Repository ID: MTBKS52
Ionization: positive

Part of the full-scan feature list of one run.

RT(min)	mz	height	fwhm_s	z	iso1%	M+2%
0.06	149.971	1.2e1	3	-	-	-
0.06	130.008	1.0e1	7	-	-	-
0.08	113.968	3.4e1	5	-	-	-
0.08	100.504	4.1e0	4	-	-	-
0.09	117.930	1.2e1	6	-	-	-
0.11	102.014	1.0e1	6	-	-	-
0.11	156.986	6.5e0	5	-	-	-
0.12	113.965	3.1e1	3	-	-	-
0.12	155.003	7.6e0	5	-	-	-
0.12	148.962	3.0e0	4	-	-	-
0.13	102.023	9.1e0	6	-	-	-
0.14	241.882	1.1e1	6	-	-	-
0.14	153.952	1.0e1	5	-	-	-
0.14	135.945	9.1e0	4	-	-	-
0.14	106.991	2.0e0	4	-	-	-
0.15	112.950	5.1e0	4	-	-	-
0.16	165.067	6.1e0	5	-	-	-
0.17	111.030	2.3e1	5	-	-	-
0.17	142.985	9.2e0	7	-	-	-
0.17	137.962	3.0e0	5	-	-	-
0.17	110.016	2.0e0	5	-	-	-
0.18	145.924	1.6e1	5	-	-	-
0.18	172.000	1.0e1	3	-	-	-
0.18	151.941	8.8e0	7	-	-	-
0.18	118.946	8.7e0	3	-	-	-
0.19	143.955	2.8e1	4	-	-	-
0.19	129.054	6.1e0	5	-	-	-
0.19	406.793	2.0e0	5	-	-	-
0.19	163.944	1.0e1	4	-	-	-
0.20	172.989	3.0e0	3	-	-	-
0.21	382.830	2.0e0	4	-	-	-
0.23	145.938	3.4e1	4	-	-	-
0.24	201.015	8.1e0	4	-	-	-
0.25	143.960	3.3e1	5	-	-	-
0.25	146.962	5.1e0	6	-	-	-
0.25	130.029	4.1e0	5	-	-	-
0.25	131.917	2.0e0	4	-	-	-
0.29	139.966	1.9e1	6	-	-	-
0.30	102.012	9.1e0	3	-	-	-
0.30	112.938	3.0e0	5	-	-	-
